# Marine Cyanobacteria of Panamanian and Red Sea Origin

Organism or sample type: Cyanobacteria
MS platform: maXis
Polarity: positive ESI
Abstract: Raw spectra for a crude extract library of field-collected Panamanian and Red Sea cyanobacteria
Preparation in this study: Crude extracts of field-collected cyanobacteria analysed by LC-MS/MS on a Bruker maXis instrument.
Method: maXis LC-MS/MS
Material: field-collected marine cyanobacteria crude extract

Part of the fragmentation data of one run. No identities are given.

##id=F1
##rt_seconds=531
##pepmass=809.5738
|M/Z|RA|
|:---|:---|
|108.878|57|
|124.998|82|
|145.050|60|
|159.109|60|
|184.073|999|
|185.077|108|
|806.612|84|
|807.604|78|
|807.662|130|
|809.564|740|

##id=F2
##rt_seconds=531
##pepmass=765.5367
|M/Z|RA|
|:---|:---|
|109.066|75|
|173.031|65|
|184.073|564|
|293.256|67|
|337.105|129|
|395.036|73|
|400.780|74|
|762.592|79|
|763.621|116|
|765.534|999|

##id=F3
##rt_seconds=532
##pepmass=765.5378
|M/Z|RA|
|:---|:---|
|184.074|558|
|188.094|59|
|306.137|66|
|337.110|77|
|341.293|67|
|453.267|66|
|625.531|87|
|761.568|77|
|763.628|97|
|765.532|999|

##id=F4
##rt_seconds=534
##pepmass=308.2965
|M/Z|RA|
|:---|:---|
|180.906|65|
|192.180|66|
|209.119|97|
|237.114|122|
|255.122|83|
|275.274|103|
|276.264|72|
|291.264|63|
|306.297|69|
|308.293|999|

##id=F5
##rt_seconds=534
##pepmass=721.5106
|M/Z|RA|
|:---|:---|
|184.071|121|
|394.171|41|
|430.252|54|
|547.474|70|
|549.486|111|
|550.492|71|
|555.801|41|
|583.511|61|
|585.515|57|
|721.506|999|

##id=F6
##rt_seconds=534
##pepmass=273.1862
|M/Z|RA|
|:---|:---|
|158.105|97|
|159.122|97|
|175.125|97|
|189.090|193|
|200.115|96|
|202.096|168|
|215.186|142|
|271.195|244|
|271.255|93|
|273.185|999|

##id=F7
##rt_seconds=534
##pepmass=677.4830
|M/Z|RA|
|:---|:---|
|184.074|52|
|313.275|58|
|333.287|50|
|337.101|67|
|355.286|50|
|389.239|100|
|417.774|49|
|444.245|47|
|675.386|50|
|677.481|999|

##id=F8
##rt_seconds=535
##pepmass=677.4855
|M/Z|RA|
|:---|:---|
|184.074|147|
|311.258|54|
|337.105|53|
|339.239|42|
|355.281|47|
|365.136|47|
|566.406|44|
|591.833|45|
|674.368|66|
|677.481|999|

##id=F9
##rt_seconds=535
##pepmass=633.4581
|M/Z|RA|
|:---|:---|
|311.254|84|
|312.255|52|
|333.172|79|
|334.198|59|
|337.105|78|
|351.289|66|
|353.267|63|
|354.258|54|
|402.283|73|
|633.455|999|

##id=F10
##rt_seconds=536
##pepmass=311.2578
|M/Z|RA|
|:---|:---|
|191.109|40|
|209.118|65|
|237.114|119|
|238.116|51|
|255.124|57|
|275.272|38|
|293.172|39|
|293.279|67|
|309.287|69|
|311.256|999|

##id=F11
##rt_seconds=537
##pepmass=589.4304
|M/Z|RA|
|:---|:---|
|112.025|64|
|133.094|64|
|139.112|64|
|311.255|126|
|337.101|65|
|351.280|124|
|353.268|346|
|354.265|173|
|422.270|64|
|589.429|999|

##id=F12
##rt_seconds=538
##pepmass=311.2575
|M/Z|RA|
|:---|:---|
|153.053|97|
|209.120|115|
|237.113|189|
|255.126|124|
|275.268|109|
|291.269|81|
|293.177|125|
|293.284|141|
|309.292|103|
|311.256|999|

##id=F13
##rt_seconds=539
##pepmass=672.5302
|M/Z|RA|
|:---|:---|
|133.086|327|
|207.059|190|
|237.218|355|
|257.149|209|
|311.254|224|
|343.257|196|
|383.293|274|
|459.281|759|
|460.277|240|
|672.524|999|

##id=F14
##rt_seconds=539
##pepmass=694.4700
|M/Z|RA|
|:---|:---|
|184.074|999|
|185.080|138|
|295.221|96|
|337.099|104|
|437.289|99|
|446.247|92|
|690.481|100|
|691.457|96|
|692.467|92|
|694.464|541|

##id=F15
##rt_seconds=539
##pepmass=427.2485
|M/Z|RA|
|:---|:---|
|130.055|39|
|149.024|42|
|167.103|80|
|189.018|97|
|233.122|31|
|298.208|46|
|301.143|39|
|315.121|60|
|371.261|40|
|427.246|999|

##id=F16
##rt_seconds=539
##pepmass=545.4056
|M/Z|RA|
|:---|:---|
|206.150|52|
|237.220|89|
|293.241|59|
|308.266|63|
|309.276|73|
|311.254|218|
|312.254|49|
|333.167|50|
|543.401|58|
|545.402|999|

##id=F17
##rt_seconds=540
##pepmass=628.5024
|M/Z|RA|
|:---|:---|
|301.140|251|
|302.133|261|
|313.197|330|
|333.165|530|
|336.218|272|
|337.112|421|
|353.261|298|
|415.251|309|
|510.380|233|
|628.497|999|

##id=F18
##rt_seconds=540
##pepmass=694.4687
|M/Z|RA|
|:---|:---|
|98.103|87|
|184.073|999|
|185.077|130|
|237.223|76|
|239.855|83|
|337.309|74|
|355.277|74|
|442.244|80|
|581.485|85|
|694.463|658|

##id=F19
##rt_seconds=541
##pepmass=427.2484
|M/Z|RA|
|:---|:---|
|159.024|63|
|167.100|65|
|221.245|54|
|237.231|69|
|301.139|53|
|305.356|55|
|310.226|42|
|335.294|57|
|409.307|70|
|427.247|999|

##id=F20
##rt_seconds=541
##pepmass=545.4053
|M/Z|RA|
|:---|:---|
|237.221|65|
|249.221|38|
|307.259|41|
|311.255|139|
|312.266|67|
|313.176|44|
|349.179|45|
|390.817|34|
|543.294|44|
|545.403|999|

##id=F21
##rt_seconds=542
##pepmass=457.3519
|M/Z|RA|
|:---|:---|
|121.104|60|
|161.102|63|
|219.120|58|
|223.208|252|
|235.062|66|
|237.219|280|
|238.223|119|
|259.201|96|
|425.148|60|
|457.349|999|

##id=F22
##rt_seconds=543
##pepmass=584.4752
|M/Z|RA|
|:---|:---|
|337.107|381|
|347.254|292|
|349.268|415|
|351.284|292|
|353.265|588|
|371.228|745|
|372.231|466|
|483.367|381|
|581.322|360|
|584.477|999|

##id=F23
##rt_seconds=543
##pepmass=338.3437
|M/Z|RA|
|:---|:---|
|97.100|121|
|195.088|134|
|221.124|147|
|224.127|426|
|225.127|132|
|297.314|125|
|319.300|129|
|321.312|305|
|336.254|999|
|338.339|485|

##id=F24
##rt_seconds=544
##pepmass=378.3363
|M/Z|RA|
|:---|:---|
|145.063|73|
|149.111|75|
|149.133|68|
|157.081|73|
|251.236|54|
|283.968|79|
|293.174|64|
|353.202|61|
|355.154|81|
|378.334|999|

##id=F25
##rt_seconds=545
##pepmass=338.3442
|M/Z|RA|
|:---|:---|
|100.076|238|
|121.103|231|
|137.131|194|
|163.145|219|
|224.130|217|
|303.297|201|
|321.311|553|
|322.308|181|
|336.324|300|
|338.340|999|

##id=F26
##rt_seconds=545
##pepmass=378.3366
|M/Z|RA|
|:---|:---|
|137.090|73|
|149.026|108|
|279.189|72|
|339.209|78|
|361.323|72|
|363.319|63|
|368.812|49|
|376.302|48|
|378.336|999|

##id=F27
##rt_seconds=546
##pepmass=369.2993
|M/Z|RA|
|:---|:---|
|129.896|93|
|163.077|85|
|302.140|85|
|327.176|69|
|327.227|73|
|349.298|110|
|367.221|105|
|367.286|96|
|367.342|88|
|369.298|999|

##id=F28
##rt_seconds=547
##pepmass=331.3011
|M/Z|RA|
|:---|:---|
|149.059|80|
|221.231|116|
|239.237|785|
|240.240|170|
|241.243|73|
|257.249|133|
|293.256|78|
|313.274|999|
|314.281|313|
|329.251|148|

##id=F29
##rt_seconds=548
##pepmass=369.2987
|M/Z|RA|
|:---|:---|
|130.996|49|
|132.965|52|
|165.096|59|
|331.221|55|
|349.309|49|
|350.258|77|
|350.316|50|
|350.767|48|
|367.270|72|
|369.297|999|

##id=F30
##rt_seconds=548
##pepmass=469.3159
|M/Z|RA|
|:---|:---|
|137.133|50|
|149.141|49|
|202.123|47|
|237.220|226|
|259.202|93|
|313.212|48|
|350.267|92|
|423.198|54|
|443.335|44|
|469.314|999|

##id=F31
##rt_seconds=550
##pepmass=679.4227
|M/Z|RA|
|:---|:---|
|184.072|201|
|321.240|101|
|337.102|111|
|351.289|89|
|353.265|124|
|402.275|96|
|675.505|84|
|677.419|105|
|677.485|192|
|679.416|999|

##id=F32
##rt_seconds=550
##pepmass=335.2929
|M/Z|RA|
|:---|:---|
|147.088|87|
|161.198|91|
|172.116|94|
|293.257|139|
|315.182|130|
|319.308|150|
|333.168|999|
|333.238|150|
|333.275|331|
|333.331|131|

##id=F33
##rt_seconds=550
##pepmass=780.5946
|M/Z|RA|
|:---|:---|
|124.998|32|
|184.074|999|
|185.076|56|
|777.642|20|
|778.582|21|
|778.638|21|
|780.592|241|

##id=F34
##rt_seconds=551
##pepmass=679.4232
|M/Z|RA|
|:---|:---|
|116.067|140|
|184.074|151|
|220.132|77|
|301.136|100|
|337.096|103|
|343.221|77|
|353.262|80|
|401.225|83|
|677.464|111|
|679.416|999|

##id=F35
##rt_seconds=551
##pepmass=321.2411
|M/Z|RA|
|:---|:---|
|122.095|440|
|153.055|462|
|224.202|641|
|296.223|469|
|305.285|663|
|306.292|552|
|319.227|969|
|319.240|797|
|319.255|999|
|321.240|902|

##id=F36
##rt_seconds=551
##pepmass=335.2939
|M/Z|RA|
|:---|:---|
|140.116|61|
|152.106|78|
|297.220|77|
|315.260|71|
|319.295|97|
|333.116|87|
|333.168|999|
|333.238|111|
|333.274|248|
|335.290|265|

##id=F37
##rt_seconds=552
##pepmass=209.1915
|M/Z|RA|
|:---|:---|
|97.064|48|
|109.099|104|
|111.086|64|
|113.097|83|
|137.098|59|
|137.131|52|
|179.104|61|
|207.136|92|
|207.173|97|
|209.190|999|

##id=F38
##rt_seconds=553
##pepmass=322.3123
|M/Z|RA|
|:---|:---|
|112.073|76|
|122.097|96|
|126.090|96|
|137.090|130|
|138.094|75|
|220.179|86|
|263.230|103|
|304.303|156|
|305.295|87|
|322.310|999|

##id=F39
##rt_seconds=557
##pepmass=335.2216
|M/Z|RA|
|:---|:---|
|149.024|76|
|168.025|60|
|204.096|59|
|277.215|60|
|297.343|56|
|319.297|102|
|333.168|283|
|333.238|63|
|333.273|77|
|335.220|999|

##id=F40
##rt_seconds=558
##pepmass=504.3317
|M/Z|RA|
|:---|:---|
|125.096|59|
|195.172|31|
|219.135|35|
|251.238|999|
|252.241|293|
|253.245|72|
|273.220|40|
|502.315|47|
|502.385|35|
|504.333|197|

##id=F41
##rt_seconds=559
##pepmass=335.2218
|M/Z|RA|
|:---|:---|
|132.958|27|
|149.025|94|
|164.893|26|
|168.030|50|
|196.165|26|
|223.092|50|
|319.295|34|
|333.166|202|
|333.278|50|
|335.219|999|

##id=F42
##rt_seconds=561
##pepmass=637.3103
|M/Z|RA|
|:---|:---|
|325.273|999|
|326.274|278|
|335.220|109|
|337.027|240|
|337.107|122|
|393.080|126|
|525.179|132|
|526.181|67|
|581.240|71|
|637.301|183|

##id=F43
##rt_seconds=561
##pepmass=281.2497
|M/Z|RA|
|:---|:---|
|124.077|145|
|133.105|81|
|149.023|293|
|155.104|257|
|200.205|90|
|223.071|83|
|264.235|84|
|265.261|107|
|279.237|142|
|281.248|999|

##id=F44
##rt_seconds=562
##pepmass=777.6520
|M/Z|RA|
|:---|:---|
|184.073|999|
|185.075|109|
|186.080|26|
|774.533|26|
|777.646|68|

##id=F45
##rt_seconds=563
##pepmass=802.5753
|M/Z|RA|
|:---|:---|
|95.089|74|
|124.997|80|
|146.980|112|
|149.022|80|
|184.073|999|
|185.079|93|
|614.550|114|
|620.490|81|
|798.610|84|
|802.570|170|

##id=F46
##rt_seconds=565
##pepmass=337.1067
|M/Z|RA|
|:---|:---|
|123.124|53|
|149.024|176|
|165.123|77|
|276.280|56|
|293.171|88|
|297.218|65|
|335.223|353|
|335.260|141|
|335.293|123|
|337.105|999|

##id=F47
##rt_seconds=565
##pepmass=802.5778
|M/Z|RA|
|:---|:---|
|146.982|87|
|166.062|74|
|184.073|999|
|185.083|154|
|196.070|71|
|504.326|74|
|549.487|78|
|620.490|72|
|800.639|94|
|802.568|203|

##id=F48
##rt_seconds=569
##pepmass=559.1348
|M/Z|RA|
|:---|:---|
|196.104|88|
|225.062|102|
|281.048|83|
|307.255|106|
|309.203|88|
|361.039|76|
|373.097|153|
|374.101|102|
|557.417|88|
|559.132|999|

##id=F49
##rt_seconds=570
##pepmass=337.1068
|M/Z|RA|
|:---|:---|
|135.083|116|
|137.067|77|
|140.104|79|
|154.999|74|
|171.087|73|
|335.176|150|
|335.223|103|
|335.260|115|
|335.294|146|
|337.105|999|

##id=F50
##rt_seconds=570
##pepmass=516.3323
|M/Z|RA|
|:---|:---|
|149.048|98|
|220.129|77|
|230.115|105|
|248.133|123|
|261.109|83|
|265.256|83|
|281.052|119|
|283.031|84|
|299.062|153|
|516.327|999|

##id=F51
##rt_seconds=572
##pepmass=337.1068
|M/Z|RA|
|:---|:---|
|97.101|81|
|293.171|85|
|295.216|83|
|295.953|92|
|305.019|83|
|335.107|89|
|335.169|74|
|335.256|155|
|335.293|207|
|337.104|999|

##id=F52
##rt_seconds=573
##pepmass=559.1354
|M/Z|RA|
|:---|:---|
|223.065|36|
|225.047|12|
|283.047|15|
|287.007|16|
|299.064|15|
|357.071|18|
|372.104|16|
|373.099|43|
|374.099|26|
|559.132|999|

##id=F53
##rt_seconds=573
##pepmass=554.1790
|M/Z|RA|
|:---|:---|
|223.063|543|
|225.043|274|
|285.008|186|
|297.082|165|
|299.062|305|
|355.071|353|
|356.068|151|
|371.101|999|
|372.101|415|
|373.098|207|

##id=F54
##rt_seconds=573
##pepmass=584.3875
|M/Z|RA|
|:---|:---|
|185.134|116|
|205.157|119|
|283.255|121|
|335.232|101|
|422.266|138|
|483.369|128|
|581.437|124|
|581.901|109|
|582.437|166|
|584.382|999|

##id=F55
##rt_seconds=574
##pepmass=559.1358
|M/Z|RA|
|:---|:---|
|223.064|26|
|225.040|21|
|225.062|37|
|226.042|23|
|227.040|38|
|301.058|24|
|373.100|48|
|374.099|20|
|375.099|21|
|559.132|999|

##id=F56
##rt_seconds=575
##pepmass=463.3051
|M/Z|RA|
|:---|:---|
|139.152|87|
|163.073|71|
|207.036|92|
|237.232|81|
|263.135|82|
|391.219|84|
|443.320|144|
|461.294|53|
|463.301|999|

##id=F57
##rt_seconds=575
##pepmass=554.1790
|M/Z|RA|
|:---|:---|
|223.064|458|
|224.061|209|
|225.043|300|
|281.048|368|
|285.010|175|
|299.062|312|
|355.069|413|
|371.102|999|
|372.102|411|
|373.100|257|

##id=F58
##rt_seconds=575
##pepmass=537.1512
|M/Z|RA|
|:---|:---|
|223.064|402|
|225.044|399|
|281.052|199|
|285.008|271|
|299.061|275|
|355.069|488|
|356.073|248|
|357.065|232|
|371.102|999|
|372.101|395|

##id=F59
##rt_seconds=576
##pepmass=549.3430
|M/Z|RA|
|:---|:---|
|225.043|54|
|225.075|95|
|258.151|62|
|265.070|61|
|304.152|56|
|377.195|103|
|438.217|56|
|546.373|74|
|547.463|56|
|549.339|999|

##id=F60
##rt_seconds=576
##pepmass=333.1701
|M/Z|RA|
|:---|:---|
|137.130|75|
|149.060|93|
|163.151|82|
|180.145|77|
|263.819|77|
|316.299|76|
|318.290|78|
|331.227|78|
|331.262|84|
|333.166|999|
